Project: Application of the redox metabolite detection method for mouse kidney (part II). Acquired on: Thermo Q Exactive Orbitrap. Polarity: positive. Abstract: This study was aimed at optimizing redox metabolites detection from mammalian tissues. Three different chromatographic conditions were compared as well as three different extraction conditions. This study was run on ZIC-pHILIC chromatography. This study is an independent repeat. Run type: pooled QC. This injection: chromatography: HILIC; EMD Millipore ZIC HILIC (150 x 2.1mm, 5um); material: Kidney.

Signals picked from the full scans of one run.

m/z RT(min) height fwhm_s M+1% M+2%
710.629 0.16 7.4e4 13 - -
682.598 0.21 7.0e4 9 - -
629.555 0.29 7.4e4 27 - -
340.882 0.31 2.4e5 98 - -
135.080 0.31 7.4e4 76 - -
155.118 0.31 6.8e4 10 - -
666.603 0.31 6.1e4 10 - -
478.389 0.34 9.0e4 87 - -
230.175 0.34 6.5e4 76 - -
337.143 0.36 8.0e4 91 - -
417.377 0.36 7.4e4 97 - -
74.103 0.41 7.4e4 28 - -
129.091 0.41 7.0e4 78 - -
362.209 0.44 6.7e4 92 - -
249.206 0.44 6.5e4 94 - -
274.910 0.46 3.7e5 98 - -
356.222 0.46 8.3e4 94 - -
402.883 0.46 7.1e4 91 - -
186.185 0.46 6.3e4 19 - -
446.846 0.49 9.7e4 94 - -
424.865 0.49 7.3e4 89 61 -
781.711 0.49 6.4e4 13 - -
127.112 0.51 6.9e4 84 - -
447.396 0.59 7.3e4 31 - -
926.814 0.61 6.2e4 22 - -
449.294 0.64 9.3e4 92 - -
140.082 0.64 8.4e4 13 - -
853.803 0.64 6.5e4 39 - -
314.147 0.64 6.5e4 81 - -
155.118 0.68 6.5e4 16 - -
149.013 0.73 3.1e5 120 - -
247.227 0.73 7.6e4 27 - -
357.283 0.73 7.4e4 97 - -
250.188 0.73 6.2e4 16 - -
373.069 0.76 7.5e4 81 - -
708.488 0.76 7.3e4 91 - -
259.238 0.83 6.5e4 76 - -
158.190 0.83 6.2e4 22 - -
811.758 0.91 7.8e4 97 - -
342.170 0.91 7.4e4 58 - -
713.649 0.91 6.8e4 27 - -
769.711 0.91 6.5e4 48 - -
344.316 0.91 6.2e4 69 - -
153.127 0.96 7.5e4 54 - -
74.094 1.03 2.5e5 10 - -
185.117 1.03 7.2e4 6 - -
411.179 1.06 7.0e4 58 - -
234.185 1.11 6.2e4 81 - -
151.012 1.16 1.4e5 101 - -
448.350 1.16 7.0e4 42 - -
196.126 1.16 7.0e4 18 - -
180.102 1.23 6.4e4 58 - -
150.027 1.26 6.2e4 75 - -
74.094 1.28 2.0e5 21 - -
240.143 1.28 6.5e4 69 - -
145.985 1.31 7.1e4 75 - -
880.827 1.31 6.2e4 78 - -
121.966 1.33 8.5e4 91 - -
471.105 1.36 8.2e4 91 - -
392.168 1.36 6.6e4 19 - -
358.980 1.43 1.4e5 81 - -
290.884 1.43 7.9e4 94 - -
241.154 1.43 7.1e4 94 - -
417.040 1.46 1.5e5 94 - -
473.320 1.46 8.8e4 45 - -
422.338 1.46 7.7e4 88 - -
205.137 1.46 6.9e4 78 - -
107.070 1.46 6.3e4 88 - -
74.098 1.51 2.8e5 30 - -
125.096 1.53 6.5e4 70 - -
316.285 1.56 6.4e4 64 - -
185.154 1.56 6.2e4 24 - -
710.629 1.58 6.2e4 28 - -
124.087 1.61 8.8e5 6 - -
334.339 1.61 7.2e4 76 - -
237.196 1.63 5.7e5 83 - -
415.043 1.63 2.2e5 95 - -
178.986 1.63 8.1e4 24 - -
212.149 1.63 6.5e4 36 - -
74.100 1.66 1.2e5 36 - -
229.216 1.66 6.7e4 31 - -
74.099 1.68 2.2e5 16 - -
912.574 1.73 9.2e5 6 - -
867.518 1.73 5.1e5 6 75 -
387.290 1.73 3.9e5 6 - -
771.516 1.73 3.5e5 6 - -
858.527 1.73 3.0e5 6 - -
339.289 1.75 7.2e5 7 - -
900.559 1.75 6.9e5 6 52 -
834.525 1.75 6.7e5 9 - -
603.534 1.75 6.6e5 4 - -
928.591 1.75 6.5e5 6 53 -
599.503 1.75 6.4e5 6 - -
788.548 1.75 6.2e5 7 - -
860.541 1.75 6.2e5 6 73 -
930.425 1.75 6.0e5 7 62 -
623.503 1.75 5.2e5 6 - -
859.533 1.75 5.0e5 6 - -
651.535 1.75 4.7e5 9 - -
575.504 1.75 4.6e5 7 - -
